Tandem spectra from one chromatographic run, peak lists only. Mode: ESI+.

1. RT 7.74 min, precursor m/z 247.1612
124.0615 999
125.0649 134
125.8852 26
148.0692 80
149.0724 25
165.0904 37
186.8837 20
189.1012 26
206.1236 38
222.1296 20
239.0807 23

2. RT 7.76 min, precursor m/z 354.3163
74.9924 70
76.9736 109
85.0196 67
89.0127 117
90.9471 70
95.0579 100
99.0334 126
101.0370 98
103.0288 87
113.0523 154
115.0325 59
131.0675 133
135.0616 63
137.0336 63
152.9749 70
187.1276 87
205.1473 70
239.1122 76
254.8516 65
260.0728 67
273.2086 81
295.2735 65
296.2757 68
313.2829 191
314.2796 107
331.2940 999
332.2987 439
334.1785 74

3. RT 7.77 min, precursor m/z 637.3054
80.9170 98
89.0324 96
135.9854 106
144.0880 83
147.0952 106
154.9944 86
262.8300 98
271.2008 106
311.2835 118
341.1435 91
351.2529 83
371.9675 103
386.2294 83
401.1336 98
431.1286 93
439.2133 91
449.1570 83
470.9526 96
535.2191 93
553.8981 106
572.9000 96
597.2903 88
622.9082 98
633.9267 118
635.2921 91
635.3477 88
635.4946 164
637.3096 999

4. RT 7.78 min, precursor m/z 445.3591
80.9172 154
85.0323 101
126.0050 111
137.0688 141
138.0349 105
153.0624 111
169.0558 120
174.0799 105
177.0928 117
195.0826 234
197.0996 101
237.0882 114
302.9503 120
327.1282 126
329.1395 114
358.3010 105
363.2951 114
380.2933 123
389.2652 123
391.0065 120
399.8872 114
425.0085 166
425.1181 101
427.2219 108
427.3484 98
443.0618 135
443.2156 227
445.3617 999

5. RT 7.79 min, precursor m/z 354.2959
76.9756 91
86.9950 120
101.0128 175
103.0309 250
113.0343 178
113.0548 140
123.0900 117
127.0694 198
129.0480 201
145.0832 97
154.0819 97
159.0965 126
191.1145 110
225.0641 143
234.1161 94
237.1091 126
271.1010 117
294.9873 107
295.2246 107
313.2839 431
314.2906 234
322.7981 110
327.1679 97
331.2975 999
332.2978 256
352.1332 55

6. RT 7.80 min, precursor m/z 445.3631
97.0702 97
107.9429 100
140.0558 138
152.9854 114
191.1665 100
198.0655 76
201.0325 80
225.8640 118
237.1370 138
249.7985 135
250.0643 93
273.0274 118
294.8693 149
301.2783 93
315.2878 128
331.1676 156
338.1513 111
367.8014 121
402.6766 111
404.9619 93
409.2186 138
409.3274 114
410.7844 138
411.1366 107
415.0343 111
443.2344 214
443.3439 235
445.3608 999

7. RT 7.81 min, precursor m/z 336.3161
80.9162 155
86.0296 121
86.0643 98
91.0223 110
95.0569 625
97.0720 999
99.0529 127
100.0452 220
109.0729 220
110.0796 98
128.0823 279
133.0808 124
135.0903 197
156.1165 197
161.1166 113
184.8748 146
195.1930 98
200.9846 113
218.9176 141
238.2106 175
241.2049 118
249.2122 113
277.1210 222
301.2770 388
303.2937 152
319.2915 718
321.3044 203
336.3176 647

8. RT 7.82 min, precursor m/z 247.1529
90.9509 20
124.0623 999
125.0640 145
135.0147 23
148.0610 73
155.0572 21
165.0892 35
185.1091 25
206.1258 31
247.1519 101

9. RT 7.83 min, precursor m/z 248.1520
83.0298 92
107.9419 28
108.8784 24
124.0618 999
125.0669 94
144.0937 20
148.0649 133
166.0906 34
167.9701 34
178.8963 28
185.0234 23
189.0958 103
206.1209 173
214.1276 32
248.1498 30

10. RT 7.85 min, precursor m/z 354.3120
74.9929 165
76.9744 85
80.9168 134
89.0127 196
95.0539 98
97.0726 87
99.0340 162
100.0363 96
101.0143 227
117.0459 85
119.0613 109
127.1212 82
131.0618 85
147.0606 149
147.0974 102
154.9459 87
207.0807 100
237.0994 91
241.1538 89
251.2205 98
294.1702 118
295.1092 100
295.1404 111
295.2785 178
313.2822 650
331.2911 999
332.2948 174
354.3097 683

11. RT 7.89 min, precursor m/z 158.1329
90.9499 72
100.0446 60
102.0635 359
115.9383 77
116.0807 81
133.9504 41
140.9530 146
158.1319 999

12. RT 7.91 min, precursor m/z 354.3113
89.0159 143
99.0342 270
100.0339 110
101.0118 93
102.0211 129
113.0519 263
115.0318 105
117.0486 148
123.0209 122
128.0663 89
145.0849 99
147.0580 198
158.9417 137
164.0640 86
173.1136 80
177.1076 89
184.8724 93
195.0860 91
217.0133 80
239.0745 107
284.2344 97
295.2705 175
313.2865 331
314.2999 135
331.2903 881
331.9109 107
332.2974 217
354.3111 999

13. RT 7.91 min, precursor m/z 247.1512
124.0627 999
125.0616 69
148.0642 110
165.0910 115
247.1528 170

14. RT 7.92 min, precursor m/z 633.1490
198.8400 88
199.0050 120
203.0085 77
224.0504 85
242.8446 106
314.7511 93
319.2650 128
357.0771 80
381.1765 85
386.9030 90
398.9605 90
399.2902 80
437.2419 88
487.3604 74
507.6858 74
513.7944 154
519.2694 80
531.3049 74
535.3657 90
562.7731 80
574.2585 80
577.4487 96
590.4965 109
593.2009 96
593.9493 85
599.4326 135
612.2242 88
633.1556 999

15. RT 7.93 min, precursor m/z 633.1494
158.9760 54
173.0641 44
195.0839 62
222.8622 52
271.2257 47
288.1370 45
313.8865 49
321.1153 44
342.7689 65
351.1514 49
363.0882 60
369.3599 54
377.2665 55
381.0364 60
436.2647 61
498.9185 65
508.2097 84
533.3552 45
572.4387 45
598.9457 73
615.1168 55
630.3022 52
631.2566 47
631.3080 48
631.4468 52
631.4833 45
631.5695 51
633.1510 999

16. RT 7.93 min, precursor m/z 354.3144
76.9744 358
81.0410 93
85.0149 106
89.0109 100
90.0150 93
97.0200 129
107.9391 103
111.0911 95
113.0545 113
115.0346 131
117.0477 98
121.0130 103
123.0561 106
125.0356 129
151.1257 121
160.0884 106
184.9710 100
226.9312 95
301.2425 108
310.3394 113
313.2804 304
314.2819 211
317.1194 116
331.2930 999
332.2979 173
333.9035 131
349.2985 190
354.3118 623

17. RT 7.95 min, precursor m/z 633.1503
177.0769 11
207.0154 17
208.9840 7
251.9846 8
266.9891 9
285.0022 11
301.0464 8
303.0449 8
311.1485 7
332.8166 8
337.7177 7
343.9997 10
348.8982 7
355.0631 8
357.0543 24
358.0635 7
373.0941 26
374.0918 7
377.0876 9
385.1350 8
420.8910 7
431.0628 8
432.0740 8
447.0970 9
525.3032 9
556.0842 7
631.2919 11
633.1514 999

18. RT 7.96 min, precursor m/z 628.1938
207.0142 203
208.0139 104
223.0489 365
225.0252 261
225.0589 88
227.0244 73
228.0056 70
265.0085 132
266.9864 105
267.9891 87
268.9814 97
281.0464 201
285.0055 123
297.0745 366
299.0504 142
300.0500 88
301.0596 87
341.0116 66
355.0620 589
356.0654 206
357.0656 142
371.0907 999
372.0914 136
373.0919 331
375.0896 74
429.0650 73
445.1180 347
585.4303 76

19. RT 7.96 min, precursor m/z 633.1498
95.0585 5
177.0705 5
184.8718 7
191.0112 5
222.8706 8
225.0413 12
229.0917 6
281.0396 8
298.0717 7
355.0508 9
356.0086 6
356.0594 8
357.0620 9
358.0590 8
371.0991 8
372.0965 12
373.0924 34
374.0876 15
431.0788 6
446.1187 5
447.1176 6
507.3301 5
631.2800 9
631.3983 6
631.4585 9
633.1503 999

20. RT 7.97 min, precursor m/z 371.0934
86.9979 101
131.0590 164
141.9787 117
149.0213 154
162.8846 117
190.9817 123
195.0814 135
196.8460 107
200.9586 117
207.0181 98
224.9167 88
225.0306 98
226.9399 117
235.0148 104
248.9804 205
265.0116 88
266.9868 180
270.9610 101
284.9999 429
293.1222 120
354.2714 117
355.0617 999
356.0578 255
357.0658 85
368.4211 117
369.1802 397
369.2514 123
371.0975 271

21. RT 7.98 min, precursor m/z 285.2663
75.0124 138
83.0551 164
85.0695 181
89.0313 222
95.0563 101
104.0514 92
107.9416 95
109.0760 98
111.0528 101
123.0137 107
123.0939 107
128.0844 112
132.0822 112
139.0856 112
159.1250 101
177.1459 190
181.0482 101
189.1450 107
196.1593 118
201.1643 147
203.0178 112
216.9099 101
241.1364 130
243.1183 181
251.9463 115
261.8770 107
279.8924 101
285.2691 999

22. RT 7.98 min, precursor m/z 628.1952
178.9869 86
201.0266 113
207.0172 384
217.0986 90
223.0460 428
224.0488 92
225.0248 120
227.0251 92
266.9933 130
268.9598 132
269.0772 86
281.0340 143
284.9970 143
297.0565 94
299.0487 183
299.1047 92
300.0530 109
339.7009 97
355.0569 514
356.0658 222
358.0541 88
371.0944 999
372.0938 464
373.0913 302
429.0934 97
445.1126 118
446.1216 126
610.8121 283

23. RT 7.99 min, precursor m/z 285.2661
81.0403 50
85.0727 101
89.0324 135
95.0587 53
97.0352 36
97.0722 79
101.0304 71
103.0481 60
108.0668 53
111.0562 69
117.0667 62
119.0651 61
129.0659 57
139.0863 49
146.0856 69
164.1339 37
181.0874 42
181.1336 42
186.8254 37
187.1475 37
190.1419 38
230.2047 45
230.8559 48
267.1129 44
269.1719 42
273.9214 65
283.1023 48
285.2684 999

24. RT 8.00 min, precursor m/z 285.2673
81.0368 23
83.0546 50
85.0715 269
89.0297 42
95.0571 56
97.0750 34
98.0758 23
103.0474 104
109.0731 61
111.0535 32
117.0647 71
123.0884 25
129.0516 32
131.0840 24
135.0963 43
145.1030 47
149.1109 25
153.1088 64
159.1149 24
173.1339 66
187.1508 51
197.0702 23
201.1694 24
215.1869 69
216.1846 36
226.2058 36
241.9220 24
285.2663 999

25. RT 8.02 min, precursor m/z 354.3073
75.9927 82
80.9197 121
99.0346 312
113.0528 273
114.0517 216
125.1161 94
129.0483 186
147.0614 191
155.0807 89
163.0536 97
175.1008 161
200.8434 89
211.0052 92
218.9028 126
233.1036 126
235.0832 84
293.1225 102
297.1207 121
313.2791 382
314.2880 193
315.2925 124
324.3250 87
325.1389 89
331.2939 999
332.2921 211
336.2512 84
352.2124 206
354.3051 253

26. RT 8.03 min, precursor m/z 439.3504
121.0396 78
123.0181 161
135.0579 91
138.0401 78
154.9901 76
161.0742 74
166.1114 76
176.9951 107
178.8589 118
179.0551 81
185.8769 89
207.1575 194
255.1057 76
261.1797 74
268.1080 76
277.1291 89
292.0065 107
319.2082 78
333.2811 91
368.9386 81
381.1783 118
393.9940 83
402.8028 91
405.2318 83
436.4420 78
437.2312 259
437.3083 118
439.3502 999

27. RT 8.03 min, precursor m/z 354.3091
74.9946 75
76.9751 91
94.9872 84
99.0347 202
99.0905 89
111.0422 101
115.0513 87
129.0225 91
132.0633 87
136.9666 82
172.0120 99
203.8408 84
209.0681 82
226.1901 79
226.9339 70
234.9880 72
237.0925 108
247.2007 120
286.8149 75
295.2708 152
313.2813 645
331.2939 999
332.2908 400
333.3062 99
334.3008 89
350.3136 72
352.1705 188
354.3111 582

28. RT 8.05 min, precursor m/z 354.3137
80.9183 77
83.0562 111
96.8926 79
99.0345 133
99.0885 72
109.0748 151
111.0358 97
113.0510 86
119.0617 93
123.0179 79
137.0730 88
141.0869 172
144.0748 79
167.0910 72
181.0680 102
193.1071 111
205.1806 81
235.1095 77
281.2505 93
295.2645 113
299.1328 75
313.2821 520
314.2853 287
315.2802 124
331.2881 999
332.2950 111
351.1776 102
354.3141 500

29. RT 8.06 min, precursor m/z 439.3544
80.9196 77
85.0700 69
114.0716 77
122.0393 81
140.9334 94
163.0956 67
167.0085 94
168.8735 67
177.1503 79
185.9747 65
191.0858 65
220.0966 90
223.0802 79
233.1293 79
233.1733 75
254.7824 79
257.2122 67
267.0130 81
288.2333 65
296.1015 77
299.2283 71
334.1649 69
357.1827 81
399.7974 65
437.1675 69
437.1988 73
437.2332 195
439.3482 999

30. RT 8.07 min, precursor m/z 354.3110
76.9751 286
82.9137 113
94.9907 137
99.0333 682
113.0524 589
114.0527 130
123.0177 130
127.0671 393
129.0511 150
131.0637 183
139.0286 110
193.1042 146
199.0647 153
205.0684 120
225.1730 113
235.1143 153
236.1016 117
267.1031 120
294.1811 180
295.2758 343
313.2829 716
314.0260 127
314.3005 110
331.2951 999
332.2983 293
349.3035 137
350.3027 113
354.3121 876

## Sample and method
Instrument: maXis
Study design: Evaluation of a fecal sampling kit by LC-MS, comparing swab storage solutions of 95% versus 100% ethanol. Kit components (swabs, solutions) and solvents were run as blanks alongside human fecal swab samples.
Run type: blank
Project: 20200205 FecalKit LCMS Evaluation
Keywords: fecal, swabs
